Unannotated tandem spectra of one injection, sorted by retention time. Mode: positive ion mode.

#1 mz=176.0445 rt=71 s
BEGIN PEAKS
MZ=167.928 rel=6
MZ=158.113 rel=7
MZ=149.001 rel=8
MZ=148.002 rel=6
MZ=147.004 rel=26
MZ=146.006 rel=62
MZ=140.956 rel=6
MZ=140.012 rel=16
MZ=137.998 rel=6
MZ=137.001 rel=35
MZ=134.913 rel=6
MZ=127.031 rel=5
MZ=126.006 rel=5
MZ=125.009 rel=22
MZ=117.996 rel=6
MZ=117.001 rel=5
MZ=116.004 rel=100
MZ=115.917 rel=6
MZ=114.987 rel=7
MZ=107.994 rel=8
MZ=106.999 rel=96
MZ=105.985 rel=7
MZ=104.933 rel=6
MZ=101.001 rel=34
MZ=99.994 rel=9
MZ=98.991 rel=11
MZ=97.993 rel=94
MZ=90.980 rel=8
END PEAKS

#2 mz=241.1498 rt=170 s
BEGIN PEAKS
MZ=239.123 rel=26
MZ=239.084 rel=14
MZ=229.071 rel=15
MZ=221.128 rel=15
MZ=205.125 rel=26
MZ=202.070 rel=14
MZ=193.117 rel=14
MZ=184.927 rel=16
MZ=182.124 rel=17
MZ=181.976 rel=16
MZ=180.983 rel=72
MZ=180.110 rel=16
MZ=179.012 rel=16
MZ=178.007 rel=16
MZ=173.150 rel=14
MZ=167.052 rel=15
MZ=164.965 rel=14
MZ=162.974 rel=100
MZ=159.021 rel=16
MZ=157.058 rel=14
MZ=147.111 rel=15
MZ=145.060 rel=16
MZ=137.059 rel=15
MZ=123.118 rel=16
MZ=121.097 rel=15
MZ=116.968 rel=23
MZ=111.064 rel=14
MZ=108.082 rel=16
END PEAKS

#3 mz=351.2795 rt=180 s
BEGIN PEAKS
MZ=349.196 rel=100
MZ=333.204 rel=12
MZ=333.111 rel=9
MZ=331.182 rel=14
MZ=331.152 rel=13
MZ=321.169 rel=10
MZ=314.694 rel=10
MZ=313.113 rel=9
MZ=311.013 rel=9
MZ=251.093 rel=11
MZ=239.838 rel=9
MZ=235.133 rel=11
MZ=233.114 rel=9
MZ=233.058 rel=10
MZ=226.040 rel=9
MZ=223.165 rel=9
MZ=223.109 rel=10
MZ=217.081 rel=13
MZ=210.082 rel=10
MZ=205.120 rel=9
MZ=177.052 rel=9
MZ=175.094 rel=10
MZ=173.096 rel=9
MZ=161.100 rel=10
MZ=123.085 rel=11
MZ=121.062 rel=9
MZ=101.005 rel=11
MZ=93.068 rel=8
END PEAKS

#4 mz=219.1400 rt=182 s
BEGIN PEAKS
MZ=217.136 rel=28
MZ=217.109 rel=100
MZ=205.016 rel=31
MZ=201.098 rel=38
MZ=199.132 rel=56
MZ=195.035 rel=30
MZ=189.068 rel=28
MZ=187.068 rel=46
MZ=179.107 rel=28
MZ=178.948 rel=39
MZ=176.972 rel=37
MZ=175.148 rel=34
MZ=164.924 rel=39
MZ=162.914 rel=35
MZ=159.968 rel=31
MZ=153.128 rel=34
MZ=149.058 rel=31
MZ=142.037 rel=29
MZ=140.910 rel=29
MZ=139.041 rel=45
MZ=134.955 rel=28
MZ=125.924 rel=32
MZ=123.978 rel=39
MZ=123.005 rel=28
MZ=109.102 rel=38
MZ=105.064 rel=27
MZ=97.100 rel=30
MZ=93.070 rel=33
END PEAKS

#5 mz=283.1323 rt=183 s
BEGIN PEAKS
MZ=281.136 rel=100
MZ=273.103 rel=7
MZ=267.154 rel=7
MZ=243.111 rel=8
MZ=240.988 rel=7
MZ=240.092 rel=12
MZ=239.088 rel=21
MZ=225.080 rel=7
MZ=223.095 rel=14
MZ=221.065 rel=8
MZ=218.110 rel=8
MZ=213.129 rel=7
MZ=207.184 rel=7
MZ=207.101 rel=7
MZ=203.106 rel=7
MZ=194.072 rel=7
MZ=183.129 rel=7
MZ=173.100 rel=8
MZ=169.061 rel=8
MZ=162.977 rel=10
MZ=162.957 rel=7
MZ=159.121 rel=7
MZ=155.103 rel=7
MZ=133.099 rel=13
MZ=125.097 rel=8
MZ=109.027 rel=8
MZ=108.850 rel=8
MZ=105.074 rel=9
END PEAKS

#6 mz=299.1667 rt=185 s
BEGIN PEAKS
MZ=297.195 rel=7
MZ=276.043 rel=7
MZ=260.127 rel=9
MZ=259.143 rel=7
MZ=255.021 rel=8
MZ=240.993 rel=10
MZ=237.056 rel=7
MZ=236.988 rel=9
MZ=235.058 rel=7
MZ=225.225 rel=7
MZ=225.136 rel=10
MZ=224.128 rel=8
MZ=221.105 rel=17
MZ=220.101 rel=12
MZ=219.098 rel=100
MZ=217.124 rel=8
MZ=209.112 rel=7
MZ=201.159 rel=7
MZ=201.077 rel=8
MZ=196.094 rel=10
MZ=195.104 rel=7
MZ=177.117 rel=7
MZ=173.128 rel=7
MZ=170.045 rel=8
MZ=162.976 rel=16
MZ=161.097 rel=7
MZ=143.084 rel=8
MZ=133.085 rel=8
END PEAKS

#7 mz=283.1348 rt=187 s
BEGIN PEAKS
MZ=281.135 rel=100
MZ=279.012 rel=4
MZ=263.193 rel=4
MZ=263.124 rel=5
MZ=263.103 rel=4
MZ=257.130 rel=7
MZ=241.106 rel=4
MZ=239.089 rel=20
MZ=238.020 rel=4
MZ=233.946 rel=4
MZ=231.136 rel=4
MZ=229.129 rel=3
MZ=228.061 rel=4
MZ=223.097 rel=4
MZ=217.096 rel=4
MZ=207.145 rel=3
MZ=202.138 rel=4
MZ=194.836 rel=5
MZ=193.097 rel=4
MZ=165.124 rel=3
MZ=161.099 rel=3
MZ=159.112 rel=4
MZ=151.033 rel=3
MZ=149.098 rel=3
MZ=147.088 rel=4
MZ=136.992 rel=4
MZ=109.099 rel=4
MZ=109.036 rel=4
END PEAKS

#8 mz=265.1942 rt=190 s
BEGIN PEAKS
MZ=263.202 rel=45
MZ=263.126 rel=100
MZ=247.132 rel=35
MZ=239.114 rel=24
MZ=237.192 rel=26
MZ=229.156 rel=33
MZ=226.103 rel=23
MZ=224.129 rel=25
MZ=222.073 rel=25
MZ=203.149 rel=25
MZ=197.028 rel=26
MZ=195.108 rel=25
MZ=187.161 rel=29
MZ=185.106 rel=23
MZ=183.114 rel=26
MZ=175.150 rel=25
MZ=173.125 rel=26
MZ=167.992 rel=27
MZ=161.094 rel=29
MZ=149.024 rel=29
MZ=148.115 rel=25
MZ=137.094 rel=23
MZ=135.075 rel=26
MZ=123.048 rel=23
MZ=117.881 rel=35
MZ=109.105 rel=36
MZ=109.063 rel=32
MZ=107.088 rel=32
END PEAKS

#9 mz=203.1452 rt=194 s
BEGIN PEAKS
MZ=196.074 rel=69
MZ=188.088 rel=62
MZ=185.047 rel=49
MZ=180.985 rel=46
MZ=176.095 rel=55
MZ=173.069 rel=51
MZ=172.081 rel=48
MZ=170.072 rel=55
MZ=168.008 rel=62
MZ=162.973 rel=100
MZ=162.075 rel=44
MZ=158.998 rel=47
MZ=158.060 rel=54
MZ=156.983 rel=51
MZ=155.005 rel=45
MZ=149.966 rel=44
MZ=149.095 rel=85
MZ=147.851 rel=56
MZ=147.078 rel=49
MZ=146.088 rel=57
MZ=143.042 rel=53
MZ=139.133 rel=74
MZ=133.050 rel=63
MZ=130.060 rel=54
MZ=125.047 rel=70
MZ=120.969 rel=52
MZ=115.977 rel=43
MZ=113.965 rel=57
END PEAKS

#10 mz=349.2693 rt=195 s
BEGIN PEAKS
MZ=347.188 rel=19
MZ=327.122 rel=10
MZ=315.201 rel=10
MZ=307.091 rel=9
MZ=303.156 rel=33
MZ=294.134 rel=10
MZ=275.169 rel=9
MZ=273.145 rel=9
MZ=262.152 rel=35
MZ=261.147 rel=12
MZ=223.127 rel=9
MZ=217.116 rel=9
MZ=217.090 rel=16
MZ=208.104 rel=37
MZ=207.099 rel=100
MZ=206.098 rel=10
MZ=203.140 rel=13
MZ=192.954 rel=13
MZ=187.109 rel=9
MZ=175.078 rel=9
MZ=174.065 rel=10
MZ=169.111 rel=10
MZ=165.052 rel=11
MZ=165.024 rel=16
MZ=139.079 rel=9
MZ=134.823 rel=9
MZ=109.065 rel=9
MZ=102.064 rel=9
END PEAKS

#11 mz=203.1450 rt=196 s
BEGIN PEAKS
MZ=192.096 rel=47
MZ=185.130 rel=53
MZ=185.065 rel=46
MZ=183.140 rel=69
MZ=183.095 rel=45
MZ=183.038 rel=65
MZ=180.092 rel=59
MZ=175.987 rel=63
MZ=167.104 rel=53
MZ=165.124 rel=71
MZ=165.075 rel=59
MZ=165.016 rel=49
MZ=162.975 rel=53
MZ=161.091 rel=52
MZ=157.123 rel=47
MZ=153.959 rel=69
MZ=147.125 rel=100
MZ=147.076 rel=49
MZ=136.036 rel=58
MZ=127.003 rel=47
MZ=125.039 rel=53
MZ=116.971 rel=46
MZ=98.081 rel=65
MZ=97.098 rel=51
END PEAKS

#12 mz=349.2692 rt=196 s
BEGIN PEAKS
MZ=347.186 rel=18
MZ=332.199 rel=10
MZ=331.189 rel=12
MZ=303.155 rel=17
MZ=296.072 rel=6
MZ=291.118 rel=6
MZ=279.158 rel=10
MZ=273.166 rel=7
MZ=265.104 rel=9
MZ=263.159 rel=9
MZ=262.154 rel=25
MZ=261.146 rel=8
MZ=260.135 rel=6
MZ=244.109 rel=6
MZ=237.094 rel=7
MZ=231.148 rel=6
MZ=209.117 rel=6
MZ=209.108 rel=6
MZ=208.103 rel=8
MZ=207.100 rel=100
MZ=203.141 rel=9
MZ=189.086 rel=12
MZ=178.092 rel=6
MZ=165.091 rel=6
MZ=149.097 rel=13
MZ=135.079 rel=10
MZ=121.071 rel=8
MZ=115.102 rel=7
END PEAKS

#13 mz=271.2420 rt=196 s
BEGIN PEAKS
MZ=269.177 rel=74
MZ=255.175 rel=58
MZ=246.206 rel=64
MZ=232.093 rel=100
MZ=230.099 rel=49
MZ=229.126 rel=76
MZ=228.948 rel=51
MZ=224.165 rel=60
MZ=213.011 rel=52
MZ=210.157 rel=50
MZ=207.107 rel=52
MZ=206.015 rel=57
MZ=203.101 rel=62
MZ=202.990 rel=60
MZ=199.150 rel=60
MZ=197.132 rel=59
MZ=193.134 rel=56
MZ=191.109 rel=55
MZ=181.122 rel=55
MZ=171.109 rel=62
MZ=162.095 rel=55
MZ=159.115 rel=62
MZ=156.085 rel=52
MZ=147.080 rel=63
MZ=137.021 rel=50
MZ=126.090 rel=60
MZ=115.055 rel=59
MZ=114.965 rel=55
END PEAKS

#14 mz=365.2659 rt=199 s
BEGIN PEAKS
MZ=363.176 rel=3
MZ=347.182 rel=3
MZ=332.191 rel=5
MZ=331.188 rel=3
MZ=320.147 rel=3
MZ=319.154 rel=5
MZ=301.141 rel=3
MZ=278.150 rel=4
MZ=265.133 rel=2
MZ=263.138 rel=2
MZ=262.153 rel=10
MZ=261.146 rel=22
MZ=260.136 rel=3
MZ=249.109 rel=2
MZ=249.087 rel=2
MZ=245.118 rel=3
MZ=219.135 rel=3
MZ=208.101 rel=16
MZ=207.099 rel=100
MZ=206.088 rel=2
MZ=205.084 rel=12
MZ=201.127 rel=3
MZ=145.118 rel=2
MZ=137.056 rel=3
MZ=114.946 rel=2
MZ=91.106 rel=2
END PEAKS

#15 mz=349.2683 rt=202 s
BEGIN PEAKS
MZ=347.181 rel=100
MZ=332.192 rel=14
MZ=329.170 rel=13
MZ=314.183 rel=9
MZ=304.089 rel=10
MZ=303.153 rel=20
MZ=278.058 rel=12
MZ=263.123 rel=20
MZ=260.136 rel=17
MZ=249.120 rel=10
MZ=247.129 rel=13
MZ=225.230 rel=11
MZ=224.096 rel=14
MZ=223.079 rel=9
MZ=220.938 rel=10
MZ=220.147 rel=9
MZ=219.132 rel=12
MZ=207.097 rel=41
MZ=206.131 rel=9
MZ=195.102 rel=18
MZ=189.088 rel=15
MZ=188.086 rel=9
MZ=186.095 rel=9
MZ=167.109 rel=10
MZ=163.072 rel=9
MZ=143.085 rel=10
MZ=123.092 rel=10
MZ=109.100 rel=10
END PEAKS

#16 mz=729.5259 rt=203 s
BEGIN PEAKS
MZ=727.435 rel=14
MZ=678.262 rel=8
MZ=668.282 rel=8
MZ=431.198 rel=8
MZ=417.207 rel=9
MZ=392.221 rel=9
MZ=391.211 rel=9
MZ=388.175 rel=16
MZ=387.174 rel=100
MZ=365.194 rel=33
MZ=348.257 rel=8
MZ=345.185 rel=12
MZ=341.127 rel=18
MZ=300.125 rel=13
MZ=289.145 rel=8
MZ=283.123 rel=13
MZ=278.157 rel=10
MZ=277.139 rel=9
MZ=275.165 rel=9
MZ=265.035 rel=9
MZ=258.087 rel=12
MZ=235.112 rel=10
MZ=229.079 rel=46
MZ=207.096 rel=22
MZ=195.066 rel=8
MZ=193.059 rel=9
MZ=187.082 rel=8
MZ=186.976 rel=9
END PEAKS

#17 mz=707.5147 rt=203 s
BEGIN PEAKS
MZ=369.167 rel=2
MZ=368.215 rel=2
MZ=367.197 rel=6
MZ=366.194 rel=23
MZ=365.192 rel=100
MZ=332.188 rel=3
MZ=331.190 rel=5
MZ=319.150 rel=5
MZ=278.151 rel=3
MZ=277.118 rel=3
MZ=262.146 rel=2
MZ=261.143 rel=8
MZ=241.070 rel=3
MZ=231.156 rel=2
MZ=229.074 rel=2
MZ=219.096 rel=2
MZ=211.062 rel=3
MZ=208.102 rel=9
MZ=207.099 rel=48
MZ=206.088 rel=2
MZ=205.081 rel=6
MZ=195.100 rel=3
MZ=172.037 rel=2
MZ=135.040 rel=2
MZ=123.080 rel=2
END PEAKS

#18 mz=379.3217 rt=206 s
BEGIN PEAKS
MZ=377.230 rel=100
MZ=361.235 rel=55
MZ=361.118 rel=55
MZ=327.151 rel=56
MZ=323.143 rel=60
MZ=301.029 rel=71
MZ=289.152 rel=55
MZ=247.052 rel=90
MZ=241.087 rel=56
MZ=239.032 rel=60
MZ=227.034 rel=55
MZ=224.069 rel=63
MZ=221.009 rel=67
MZ=210.067 rel=73
MZ=209.119 rel=55
MZ=207.095 rel=99
MZ=195.108 rel=68
MZ=193.123 rel=55
MZ=183.089 rel=68
MZ=179.070 rel=85
MZ=174.086 rel=60
MZ=159.117 rel=59
MZ=150.092 rel=60
MZ=149.131 rel=70
MZ=123.083 rel=67
MZ=122.944 rel=60
MZ=120.075 rel=66
MZ=117.072 rel=66
END PEAKS

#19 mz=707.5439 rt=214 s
BEGIN PEAKS
MZ=474.676 rel=3
MZ=445.281 rel=3
MZ=395.199 rel=3
MZ=367.202 rel=11
MZ=366.196 rel=17
MZ=365.194 rel=100
MZ=353.228 rel=3
MZ=347.184 rel=4
MZ=332.186 rel=3
MZ=331.188 rel=7
MZ=311.115 rel=3
MZ=294.219 rel=3
MZ=279.153 rel=3
MZ=261.145 rel=7
MZ=255.089 rel=4
MZ=247.132 rel=14
MZ=238.094 rel=3
MZ=235.128 rel=4
MZ=234.124 rel=4
MZ=232.114 rel=3
MZ=222.121 rel=7
MZ=221.117 rel=7
MZ=209.084 rel=4
MZ=207.099 rel=12
MZ=195.098 rel=3
MZ=167.032 rel=3
MZ=166.069 rel=3
MZ=165.053 rel=4
END PEAKS

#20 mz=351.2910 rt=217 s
BEGIN PEAKS
MZ=349.198 rel=34
MZ=335.133 rel=9
MZ=334.202 rel=28
MZ=333.209 rel=11
MZ=331.184 rel=11
MZ=315.198 rel=13
MZ=303.153 rel=14
MZ=263.128 rel=16
MZ=262.159 rel=13
MZ=261.104 rel=9
MZ=257.190 rel=9
MZ=248.141 rel=9
MZ=247.099 rel=11
MZ=222.119 rel=17
MZ=221.117 rel=16
MZ=208.099 rel=21
MZ=207.100 rel=100
MZ=203.103 rel=9
MZ=199.113 rel=9
MZ=195.140 rel=10
MZ=189.086 rel=12
MZ=151.094 rel=9
MZ=149.131 rel=10
MZ=147.081 rel=9
MZ=143.073 rel=12
MZ=121.100 rel=15
MZ=107.051 rel=9
MZ=102.046 rel=9
END PEAKS

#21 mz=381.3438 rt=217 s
BEGIN PEAKS
MZ=379.122 rel=84
MZ=345.255 rel=66
MZ=345.011 rel=62
MZ=343.221 rel=78
MZ=335.122 rel=70
MZ=302.148 rel=77
MZ=301.035 rel=83
MZ=287.145 rel=62
MZ=265.086 rel=100
MZ=249.060 rel=69
MZ=243.094 rel=66
MZ=243.068 rel=80
MZ=231.108 rel=69
MZ=211.167 rel=84
MZ=205.059 rel=64
MZ=199.052 rel=77
MZ=198.034 rel=98
MZ=196.118 rel=67
MZ=175.114 rel=92
MZ=173.132 rel=64
MZ=169.104 rel=69
MZ=168.106 rel=67
MZ=155.082 rel=66
MZ=148.898 rel=75
MZ=145.106 rel=70
MZ=132.085 rel=78
MZ=128.991 rel=80
MZ=105.075 rel=64
END PEAKS

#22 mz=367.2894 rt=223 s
BEGIN PEAKS
MZ=365.763 rel=6
MZ=365.194 rel=16
MZ=349.196 rel=9
MZ=334.205 rel=16
MZ=333.204 rel=98
MZ=317.202 rel=11
MZ=291.194 rel=8
MZ=289.168 rel=8
MZ=280.123 rel=5
MZ=279.119 rel=30
MZ=261.104 rel=11
MZ=251.124 rel=6
MZ=249.143 rel=8
MZ=242.134 rel=7
MZ=237.145 rel=7
MZ=235.135 rel=7
MZ=233.151 rel=6
MZ=233.116 rel=6
MZ=222.120 rel=7
MZ=221.115 rel=27
MZ=208.142 rel=5
MZ=208.102 rel=9
MZ=207.099 rel=100
MZ=205.119 rel=13
MZ=198.768 rel=6
MZ=175.110 rel=6
MZ=133.057 rel=6
MZ=103.055 rel=5
END PEAKS

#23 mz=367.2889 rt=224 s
BEGIN PEAKS
MZ=365.189 rel=15
MZ=365.106 rel=6
MZ=349.198 rel=8
MZ=334.209 rel=13
MZ=333.205 rel=57
MZ=331.190 rel=7
MZ=317.210 rel=7
MZ=292.232 rel=6
MZ=289.181 rel=6
MZ=279.119 rel=40
MZ=277.145 rel=7
MZ=266.086 rel=6
MZ=263.102 rel=5
MZ=251.123 rel=6
MZ=249.106 rel=8
MZ=242.135 rel=15
MZ=235.135 rel=10
MZ=222.120 rel=9
MZ=221.115 rel=27
MZ=208.104 rel=16
MZ=207.100 rel=100
MZ=206.126 rel=5
MZ=205.117 rel=6
MZ=195.098 rel=8
MZ=161.096 rel=9
MZ=154.127 rel=5
MZ=151.070 rel=7
MZ=149.059 rel=6
END PEAKS

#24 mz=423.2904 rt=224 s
BEGIN PEAKS
MZ=421.227 rel=80
MZ=410.004 rel=69
MZ=391.251 rel=95
MZ=381.163 rel=100
MZ=373.218 rel=79
MZ=362.120 rel=75
MZ=357.293 rel=77
MZ=355.171 rel=74
MZ=331.143 rel=77
MZ=323.260 rel=72
MZ=307.087 rel=74
MZ=296.133 rel=71
MZ=292.171 rel=80
MZ=288.923 rel=85
MZ=281.042 rel=74
MZ=271.068 rel=89
MZ=262.872 rel=85
MZ=253.051 rel=89
MZ=229.074 rel=79
MZ=223.177 rel=79
MZ=221.116 rel=69
MZ=191.063 rel=72
MZ=181.061 rel=85
MZ=169.095 rel=71
MZ=162.103 rel=87
MZ=149.132 rel=72
MZ=109.105 rel=72
MZ=107.847 rel=79
END PEAKS

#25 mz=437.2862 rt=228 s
BEGIN PEAKS
MZ=435.248 rel=100
MZ=435.212 rel=58
MZ=399.199 rel=58
MZ=391.969 rel=65
MZ=377.181 rel=65
MZ=369.171 rel=61
MZ=359.203 rel=67
MZ=344.215 rel=64
MZ=330.076 rel=62
MZ=306.043 rel=58
MZ=303.129 rel=72
MZ=296.891 rel=65
MZ=279.015 rel=55
MZ=277.101 rel=55
MZ=261.118 rel=68
MZ=257.124 rel=55
MZ=255.121 rel=65
MZ=253.158 rel=55
MZ=249.216 rel=72
MZ=223.903 rel=62
MZ=223.793 rel=68
MZ=218.971 rel=61
MZ=211.061 rel=55
MZ=203.138 rel=57
MZ=203.039 rel=62
MZ=189.971 rel=67
MZ=146.999 rel=57
MZ=116.053 rel=77
END PEAKS

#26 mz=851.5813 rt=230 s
BEGIN PEAKS
MZ=834.126 rel=8
MZ=818.842 rel=8
MZ=681.057 rel=8
MZ=641.318 rel=7
MZ=599.495 rel=9
MZ=575.268 rel=7
MZ=560.932 rel=7
MZ=560.145 rel=6
MZ=536.837 rel=6
MZ=513.028 rel=9
MZ=450.258 rel=6
MZ=440.199 rel=9
MZ=439.204 rel=14
MZ=438.197 rel=37
MZ=437.257 rel=12
MZ=437.195 rel=100
MZ=433.238 rel=7
MZ=413.150 rel=7
MZ=405.105 rel=8
MZ=399.243 rel=7
MZ=394.257 rel=6
MZ=375.213 rel=7
MZ=328.942 rel=8
MZ=319.132 rel=7
MZ=315.078 rel=7
MZ=263.177 rel=6
MZ=189.050 rel=8
MZ=125.092 rel=7
END PEAKS

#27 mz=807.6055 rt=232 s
BEGIN PEAKS
MZ=575.059 rel=6
MZ=549.213 rel=9
MZ=506.340 rel=7
MZ=504.197 rel=7
MZ=469.152 rel=6
MZ=461.166 rel=6
MZ=448.217 rel=8
MZ=439.244 rel=6
MZ=439.203 rel=15
MZ=438.192 rel=32
MZ=437.191 rel=100
MZ=433.234 rel=6
MZ=398.210 rel=6
MZ=395.408 rel=6
MZ=395.250 rel=7
MZ=394.226 rel=7
MZ=393.227 rel=16
MZ=389.271 rel=6
MZ=389.228 rel=6
MZ=368.212 rel=6
MZ=349.138 rel=6
MZ=334.167 rel=6
MZ=330.207 rel=8
MZ=303.108 rel=6
MZ=301.175 rel=6
MZ=251.164 rel=7
MZ=250.157 rel=7
MZ=193.087 rel=7
END PEAKS

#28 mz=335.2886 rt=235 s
BEGIN PEAKS
MZ=333.204 rel=100
MZ=333.153 rel=20
MZ=317.216 rel=19
MZ=315.205 rel=36
MZ=302.226 rel=23
MZ=301.220 rel=27
MZ=299.196 rel=38
MZ=289.171 rel=24
MZ=289.093 rel=23
MZ=259.167 rel=19
MZ=251.163 rel=19
MZ=247.179 rel=21
MZ=221.158 rel=23
MZ=221.126 rel=21
MZ=199.109 rel=21
MZ=186.137 rel=20
MZ=180.980 rel=20
MZ=175.145 rel=19
MZ=161.098 rel=20
MZ=159.078 rel=19
MZ=153.126 rel=30
MZ=151.108 rel=28
MZ=148.128 rel=20
MZ=147.115 rel=22
MZ=147.077 rel=24
MZ=133.098 rel=19
MZ=131.087 rel=22
MZ=109.063 rel=28
END PEAKS

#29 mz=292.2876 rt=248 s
BEGIN PEAKS
MZ=237.153 rel=43
MZ=235.129 rel=55
MZ=229.070 rel=35
MZ=210.156 rel=35
MZ=201.128 rel=38
MZ=192.144 rel=35
MZ=184.069 rel=37
MZ=175.121 rel=41
MZ=173.102 rel=38
MZ=171.114 rel=36
MZ=166.119 rel=100
MZ=163.073 rel=35
MZ=160.138 rel=68
MZ=159.112 rel=65
MZ=157.084 rel=35
MZ=153.046 rel=34
MZ=152.141 rel=35
MZ=149.096 rel=38
MZ=149.057 rel=52
MZ=148.075 rel=41
MZ=142.124 rel=99
MZ=141.108 rel=38
MZ=135.115 rel=59
MZ=123.091 rel=37
MZ=119.083 rel=34
MZ=114.089 rel=37
MZ=111.079 rel=54
MZ=107.049 rel=50
END PEAKS

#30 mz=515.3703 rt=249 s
BEGIN PEAKS
MZ=494.170 rel=52
MZ=488.260 rel=59
MZ=485.275 rel=55
MZ=475.168 rel=49
MZ=472.124 rel=57
MZ=471.136 rel=100
MZ=459.827 rel=58
MZ=451.240 rel=49
MZ=401.247 rel=47
MZ=390.133 rel=59
MZ=384.104 rel=47
MZ=367.160 rel=54
MZ=301.176 rel=48
MZ=291.052 rel=51
MZ=269.124 rel=51
MZ=263.006 rel=48
MZ=256.057 rel=49
MZ=251.108 rel=53
MZ=249.147 rel=49
MZ=241.138 rel=51
MZ=225.109 rel=51
MZ=222.109 rel=50
MZ=206.908 rel=54
MZ=181.114 rel=52
MZ=177.059 rel=66
MZ=165.128 rel=48
MZ=163.108 rel=47
MZ=135.118 rel=48
END PEAKS

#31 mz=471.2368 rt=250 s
BEGIN PEAKS
MZ=469.280 rel=11
MZ=435.201 rel=10
MZ=333.054 rel=17
MZ=293.066 rel=20
MZ=291.065 rel=55
MZ=275.052 rel=31
MZ=274.052 rel=24
MZ=273.055 rel=93
MZ=257.041 rel=34
MZ=256.086 rel=16
MZ=256.054 rel=15
MZ=255.091 rel=13
MZ=255.047 rel=91
MZ=238.082 rel=15
MZ=237.078 rel=82
MZ=233.120 rel=10
MZ=227.215 rel=11
MZ=220.070 rel=22
MZ=219.069 rel=100
MZ=205.058 rel=13
MZ=195.068 rel=28
MZ=191.037 rel=12
MZ=177.057 rel=46
MZ=173.060 rel=10
MZ=162.086 rel=10
MZ=143.025 rel=10
MZ=121.101 rel=11
MZ=105.007 rel=10
END PEAKS

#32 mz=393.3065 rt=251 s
BEGIN PEAKS
MZ=375.226 rel=13
MZ=373.211 rel=13
MZ=359.215 rel=18
MZ=348.189 rel=15
MZ=347.220 rel=13
MZ=347.180 rel=45
MZ=334.266 rel=13
MZ=329.174 rel=14
MZ=323.182 rel=13
MZ=312.043 rel=17
MZ=307.150 rel=15
MZ=261.071 rel=26
MZ=250.154 rel=45
MZ=249.145 rel=100
MZ=237.079 rel=16
MZ=235.130 rel=21
MZ=220.077 rel=14
MZ=211.137 rel=13
MZ=209.115 rel=14
MZ=205.082 rel=17
MZ=198.254 rel=19
MZ=193.084 rel=14
MZ=192.111 rel=15
MZ=182.072 rel=14
MZ=163.107 rel=24
MZ=149.059 rel=15
MZ=149.022 rel=15
MZ=123.115 rel=13
END PEAKS

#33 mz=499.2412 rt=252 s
BEGIN PEAKS
MZ=497.268 rel=13
MZ=477.164 rel=8
MZ=457.204 rel=13
MZ=454.963 rel=10
MZ=383.198 rel=8
MZ=346.183 rel=9
MZ=332.123 rel=9
MZ=285.167 rel=13
MZ=267.270 rel=8
MZ=264.058 rel=11
MZ=263.233 rel=8
MZ=263.097 rel=10
MZ=263.060 rel=27
MZ=262.063 rel=16
MZ=261.065 rel=100
MZ=250.147 rel=8
MZ=227.077 rel=8
MZ=225.949 rel=9
MZ=224.196 rel=8
MZ=214.166 rel=9
MZ=203.091 rel=8
MZ=197.085 rel=8
MZ=182.119 rel=15
MZ=182.042 rel=8
MZ=181.124 rel=19
MZ=163.112 rel=17
MZ=121.099 rel=22
MZ=91.055 rel=9
END PEAKS

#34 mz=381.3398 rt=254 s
BEGIN PEAKS
MZ=379.242 rel=100
MZ=379.204 rel=57
MZ=361.195 rel=33
MZ=357.089 rel=34
MZ=353.073 rel=35
MZ=351.070 rel=40
MZ=345.250 rel=51
MZ=340.997 rel=39
MZ=335.057 rel=32
MZ=333.058 rel=34
MZ=325.233 rel=37
MZ=321.184 rel=32
MZ=317.213 rel=33
MZ=315.161 rel=31
MZ=313.170 rel=33
MZ=311.119 rel=34
MZ=255.045 rel=34
MZ=237.077 rel=32
MZ=221.118 rel=35
MZ=219.101 rel=37
MZ=219.067 rel=43
MZ=213.163 rel=32
MZ=203.108 rel=53
MZ=196.072 rel=37
MZ=189.163 rel=35
MZ=140.069 rel=37
MZ=139.006 rel=32
MZ=109.102 rel=39
END PEAKS

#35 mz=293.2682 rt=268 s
BEGIN PEAKS
MZ=277.219 rel=25
MZ=275.202 rel=87
MZ=275.155 rel=29
MZ=275.119 rel=25
MZ=274.216 rel=26
MZ=252.078 rel=29
MZ=249.187 rel=25
MZ=242.058 rel=32
MZ=241.000 rel=25
MZ=236.040 rel=25
MZ=231.174 rel=42
MZ=227.093 rel=26
MZ=216.108 rel=26
MZ=193.092 rel=26
MZ=185.130 rel=25
MZ=179.147 rel=40
MZ=179.068 rel=55
MZ=171.103 rel=27
MZ=165.093 rel=25
MZ=160.133 rel=100
MZ=157.115 rel=28
MZ=155.106 rel=26
MZ=149.092 rel=27
MZ=137.131 rel=24
MZ=135.116 rel=29
MZ=121.058 rel=30
MZ=112.848 rel=26
MZ=77.079 rel=24
END PEAKS

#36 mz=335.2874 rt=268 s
BEGIN PEAKS
MZ=333.209 rel=85
MZ=319.223 rel=68
MZ=305.130 rel=83
MZ=301.198 rel=60
MZ=295.219 rel=58
MZ=273.192 rel=63
MZ=248.154 rel=100
MZ=246.149 rel=55
MZ=244.124 rel=57
MZ=227.174 rel=68
MZ=211.095 rel=55
MZ=206.111 rel=69
MZ=205.150 rel=71
MZ=190.046 rel=65
MZ=186.136 rel=55
MZ=185.054 rel=54
MZ=179.958 rel=66
MZ=179.072 rel=57
MZ=175.114 rel=62
MZ=173.079 rel=78
MZ=171.077 rel=74
MZ=155.106 rel=66
MZ=153.078 rel=78
MZ=149.053 rel=100
MZ=147.126 rel=85
MZ=141.092 rel=71
MZ=134.959 rel=55
MZ=105.067 rel=72
END PEAKS

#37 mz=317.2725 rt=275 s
BEGIN PEAKS
MZ=315.219 rel=100
MZ=315.109 rel=18
MZ=314.309 rel=14
MZ=306.140 rel=18
MZ=301.980 rel=17
MZ=301.213 rel=22
MZ=299.198 rel=69
MZ=291.193 rel=16
MZ=279.084 rel=14
MZ=277.226 rel=30
MZ=277.203 rel=16
MZ=274.173 rel=16
MZ=271.777 rel=24
MZ=240.987 rel=28
MZ=235.164 rel=17
MZ=214.914 rel=16
MZ=195.033 rel=18
MZ=192.888 rel=16
MZ=185.098 rel=14
MZ=181.100 rel=18
MZ=176.029 rel=17
MZ=175.146 rel=19
MZ=139.070 rel=16
MZ=133.070 rel=16
MZ=123.112 rel=16
MZ=113.098 rel=21
MZ=110.985 rel=15
MZ=71.069 rel=17
END PEAKS

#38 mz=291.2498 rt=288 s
BEGIN PEAKS
MZ=289.177 rel=100
MZ=286.323 rel=30
MZ=275.069 rel=24
MZ=274.218 rel=23
MZ=273.211 rel=85
MZ=271.139 rel=25
MZ=253.311 rel=23
MZ=251.127 rel=23
MZ=248.975 rel=24
MZ=237.184 rel=26
MZ=221.994 rel=27
MZ=220.927 rel=26
MZ=209.084 rel=28
MZ=204.045 rel=25
MZ=196.111 rel=26
MZ=187.113 rel=28
MZ=179.154 rel=33
MZ=175.146 rel=25
MZ=168.107 rel=23
MZ=165.058 rel=33
MZ=161.095 rel=31
MZ=160.133 rel=38
MZ=143.124 rel=23
MZ=140.110 rel=28
MZ=125.132 rel=29
MZ=125.016 rel=26
MZ=111.076 rel=27
MZ=109.062 rel=27
END PEAKS

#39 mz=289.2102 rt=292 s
BEGIN PEAKS
MZ=287.210 rel=11
MZ=273.210 rel=11
MZ=271.106 rel=13
MZ=263.155 rel=10
MZ=257.195 rel=11
MZ=252.203 rel=11
MZ=251.198 rel=12
MZ=251.108 rel=24
MZ=233.091 rel=100
MZ=230.004 rel=10
MZ=220.922 rel=10
MZ=214.128 rel=12
MZ=207.212 rel=11
MZ=205.191 rel=14
MZ=201.175 rel=10
MZ=193.052 rel=10
MZ=184.136 rel=11
MZ=184.023 rel=11
MZ=183.137 rel=19
MZ=177.028 rel=22
MZ=170.146 rel=12
MZ=169.124 rel=11
MZ=165.995 rel=10
MZ=160.129 rel=13
MZ=152.947 rel=14
MZ=144.104 rel=12
MZ=144.082 rel=12
MZ=129.100 rel=16
END PEAKS

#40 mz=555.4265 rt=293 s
BEGIN PEAKS
MZ=553.304 rel=7
MZ=551.840 rel=9
MZ=480.123 rel=9
MZ=476.103 rel=8
MZ=444.185 rel=6
MZ=436.141 rel=9
MZ=404.003 rel=8
MZ=403.159 rel=7
MZ=369.154 rel=6
MZ=347.131 rel=8
MZ=326.178 rel=8
MZ=307.158 rel=13
MZ=306.110 rel=7
MZ=293.201 rel=6
MZ=290.165 rel=23
MZ=289.206 rel=7
MZ=289.151 rel=100
MZ=287.033 rel=7
MZ=285.105 rel=8
MZ=261.064 rel=7
MZ=260.284 rel=7
MZ=259.174 rel=8
MZ=244.101 rel=8
MZ=233.089 rel=12
MZ=229.072 rel=8
MZ=211.062 rel=7
MZ=193.063 rel=7
MZ=133.094 rel=10
END PEAKS

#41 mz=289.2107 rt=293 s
BEGIN PEAKS
MZ=287.077 rel=18
MZ=286.316 rel=9
MZ=274.221 rel=8
MZ=273.216 rel=12
MZ=261.116 rel=12
MZ=251.200 rel=17
MZ=245.187 rel=10
MZ=233.191 rel=10
MZ=233.131 rel=9
MZ=233.089 rel=100
MZ=227.752 rel=8
MZ=217.150 rel=9
MZ=194.998 rel=10
MZ=181.053 rel=9
MZ=177.029 rel=47
MZ=175.026 rel=9
MZ=160.134 rel=8
MZ=159.015 rel=9
MZ=155.105 rel=33
MZ=149.121 rel=11
MZ=140.143 rel=9
MZ=128.897 rel=8
MZ=122.969 rel=9
MZ=111.080 rel=10
MZ=109.101 rel=15
MZ=107.086 rel=11
MZ=107.068 rel=8
MZ=95.084 rel=9
END PEAKS

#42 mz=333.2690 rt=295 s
BEGIN PEAKS
MZ=331.263 rel=8
MZ=331.184 rel=24
MZ=313.250 rel=8
MZ=313.170 rel=15
MZ=309.136 rel=8
MZ=291.232 rel=7
MZ=291.161 rel=8
MZ=291.066 rel=7
MZ=290.159 rel=29
MZ=289.156 rel=22
MZ=285.146 rel=9
MZ=278.148 rel=16
MZ=257.116 rel=7
MZ=248.165 rel=11
MZ=247.160 rel=50
MZ=246.160 rel=100
MZ=246.110 rel=7
MZ=231.107 rel=7
MZ=229.074 rel=11
MZ=217.084 rel=12
MZ=209.118 rel=12
MZ=205.120 rel=10
MZ=201.080 rel=8
MZ=193.141 rel=7
MZ=185.923 rel=9
MZ=165.086 rel=8
MZ=145.022 rel=9
MZ=132.058 rel=9
END PEAKS

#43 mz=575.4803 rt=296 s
BEGIN PEAKS
MZ=549.077 rel=9
MZ=526.309 rel=9
MZ=419.270 rel=8
MZ=417.236 rel=9
MZ=373.171 rel=14
MZ=341.156 rel=14
MZ=310.207 rel=17
MZ=309.204 rel=91
MZ=309.140 rel=12
MZ=307.165 rel=16
MZ=293.246 rel=9
MZ=292.197 rel=51
MZ=292.065 rel=10
MZ=291.191 rel=100
MZ=290.158 rel=24
MZ=289.153 rel=89
MZ=287.317 rel=9
MZ=277.218 rel=10
MZ=259.097 rel=9
MZ=233.091 rel=14
MZ=208.121 rel=9
MZ=181.082 rel=8
MZ=177.120 rel=9
MZ=155.108 rel=9
MZ=149.095 rel=11
MZ=131.086 rel=8
MZ=121.094 rel=8
MZ=91.057 rel=13
END PEAKS

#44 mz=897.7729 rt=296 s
BEGIN PEAKS
MZ=613.382 rel=12
MZ=612.389 rel=12
MZ=611.386 rel=100
MZ=575.357 rel=10
MZ=480.259 rel=8
MZ=479.276 rel=29
MZ=422.263 rel=9
MZ=384.164 rel=9
MZ=383.171 rel=23
MZ=361.204 rel=9
MZ=354.170 rel=9
MZ=344.187 rel=11
MZ=343.179 rel=18
MZ=331.183 rel=15
MZ=326.179 rel=17
MZ=325.168 rel=39
MZ=308.160 rel=14
MZ=307.159 rel=54
MZ=247.082 rel=21
MZ=239.098 rel=14
MZ=235.083 rel=16
MZ=230.078 rel=19
MZ=229.072 rel=37
MZ=225.084 rel=9
MZ=212.067 rel=13
MZ=211.063 rel=42
MZ=199.070 rel=12
MZ=182.045 rel=8
END PEAKS

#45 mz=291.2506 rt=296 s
BEGIN PEAKS
MZ=289.153 rel=100
MZ=276.208 rel=7
MZ=275.201 rel=22
MZ=273.212 rel=9
MZ=251.104 rel=7
MZ=247.201 rel=7
MZ=233.158 rel=8
MZ=233.091 rel=31
MZ=231.954 rel=8
MZ=230.085 rel=7
MZ=229.075 rel=9
MZ=215.061 rel=8
MZ=211.154 rel=7
MZ=209.153 rel=13
MZ=179.143 rel=7
MZ=177.030 rel=15
MZ=173.130 rel=8
MZ=165.122 rel=7
MZ=160.137 rel=14
MZ=141.098 rel=7
MZ=135.112 rel=7
MZ=129.067 rel=7
MZ=123.079 rel=7
MZ=121.097 rel=7
MZ=120.093 rel=9
MZ=119.086 rel=12
MZ=110.072 rel=7
MZ=95.084 rel=12
END PEAKS

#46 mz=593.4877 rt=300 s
BEGIN PEAKS
MZ=591.354 rel=3
MZ=590.318 rel=3
MZ=343.176 rel=3
MZ=325.165 rel=4
MZ=311.202 rel=3
MZ=310.207 rel=21
MZ=309.204 rel=100
MZ=308.163 rel=3
MZ=307.158 rel=6
MZ=292.205 rel=3
MZ=235.130 rel=2
MZ=229.073 rel=3
MZ=211.064 rel=4
MZ=208.102 rel=2
MZ=207.097 rel=12
MZ=195.100 rel=2
MZ=166.094 rel=4
MZ=149.093 rel=14
END PEAKS

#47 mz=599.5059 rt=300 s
BEGIN PEAKS
MZ=585.402 rel=6
MZ=572.656 rel=6
MZ=349.157 rel=6
MZ=335.223 rel=8
MZ=333.203 rel=19
MZ=315.189 rel=21
MZ=314.176 rel=9
MZ=313.174 rel=40
MZ=311.208 rel=19
MZ=310.206 rel=62
MZ=309.204 rel=72
MZ=292.195 rel=24
MZ=291.192 rel=100
MZ=286.158 rel=6
MZ=275.197 rel=12
MZ=275.148 rel=6
MZ=251.099 rel=6
MZ=237.080 rel=6
MZ=208.099 rel=15
MZ=207.101 rel=11
MZ=203.173 rel=6
MZ=185.072 rel=6
MZ=183.101 rel=6
MZ=169.120 rel=6
MZ=155.103 rel=6
MZ=150.095 rel=6
MZ=143.086 rel=6
MZ=120.965 rel=6
END PEAKS

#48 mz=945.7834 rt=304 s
BEGIN PEAKS
MZ=665.400 rel=23
MZ=663.371 rel=22
MZ=657.350 rel=24
MZ=641.393 rel=23
MZ=635.381 rel=18
MZ=633.359 rel=18
MZ=503.258 rel=17
MZ=398.201 rel=23
MZ=371.157 rel=23
MZ=369.162 rel=18
MZ=367.175 rel=24
MZ=355.183 rel=33
MZ=350.170 rel=28
MZ=349.168 rel=73
MZ=337.167 rel=27
MZ=332.161 rel=25
MZ=331.156 rel=100
MZ=325.168 rel=16
MZ=313.171 rel=31
MZ=309.133 rel=20
MZ=307.160 rel=17
MZ=291.158 rel=17
MZ=291.127 rel=23
MZ=269.108 rel=21
MZ=251.096 rel=23
MZ=229.075 rel=38
MZ=228.110 rel=18
MZ=223.064 rel=19
END PEAKS

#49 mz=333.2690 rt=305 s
BEGIN PEAKS
MZ=331.180 rel=11
MZ=315.194 rel=27
MZ=313.239 rel=9
MZ=313.173 rel=10
MZ=292.227 rel=9
MZ=287.162 rel=80
MZ=273.176 rel=13
MZ=258.288 rel=8
MZ=251.105 rel=8
MZ=247.128 rel=75
MZ=246.159 rel=13
MZ=235.126 rel=13
MZ=234.146 rel=17
MZ=230.079 rel=19
MZ=229.080 rel=35
MZ=221.113 rel=9
MZ=219.132 rel=9
MZ=208.101 rel=24
MZ=207.130 rel=23
MZ=207.098 rel=100
MZ=206.126 rel=38
MZ=187.108 rel=11
MZ=173.092 rel=10
MZ=161.100 rel=8
MZ=152.082 rel=9
MZ=149.030 rel=8
MZ=133.063 rel=19
MZ=121.028 rel=8
END PEAKS

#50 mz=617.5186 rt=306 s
BEGIN PEAKS
MZ=349.167 rel=5
MZ=335.204 rel=9
MZ=334.210 rel=28
MZ=333.202 rel=100
MZ=332.186 rel=7
MZ=331.186 rel=30
MZ=325.164 rel=5
MZ=315.188 rel=11
MZ=314.177 rel=6
MZ=313.169 rel=8
MZ=310.202 rel=9
MZ=309.202 rel=47
MZ=287.160 rel=12
MZ=247.129 rel=20
MZ=245.150 rel=4
MZ=235.128 rel=5
MZ=233.062 rel=7
MZ=230.079 rel=7
MZ=229.081 rel=11
MZ=223.130 rel=5
MZ=217.078 rel=7
MZ=215.084 rel=4
MZ=211.062 rel=6
MZ=208.101 rel=8
MZ=207.098 rel=30
MZ=206.126 rel=10
MZ=137.092 rel=4
MZ=133.062 rel=5
END PEAKS

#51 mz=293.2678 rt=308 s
BEGIN PEAKS
MZ=291.190 rel=21
MZ=276.203 rel=11
MZ=275.199 rel=100
MZ=273.211 rel=12
MZ=247.204 rel=18
MZ=247.092 rel=8
MZ=239.178 rel=15
MZ=223.128 rel=12
MZ=214.096 rel=8
MZ=201.130 rel=8
MZ=197.129 rel=8
MZ=189.105 rel=8
MZ=177.126 rel=11
MZ=171.066 rel=8
MZ=161.135 rel=8
MZ=160.130 rel=15
MZ=159.115 rel=10
MZ=157.097 rel=7
MZ=149.130 rel=7
MZ=147.118 rel=22
MZ=143.096 rel=9
MZ=137.093 rel=12
MZ=135.116 rel=13
MZ=131.085 rel=14
MZ=125.094 rel=9
MZ=123.086 rel=8
MZ=121.066 rel=7
MZ=105.070 rel=9
END PEAKS

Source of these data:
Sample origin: Cyanobacteria
Instrument: maXis
Preparation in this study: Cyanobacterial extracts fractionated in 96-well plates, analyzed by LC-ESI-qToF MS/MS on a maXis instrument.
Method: LC-ESI-qToF MS/MS, maXis
Title: Cyanobacteria
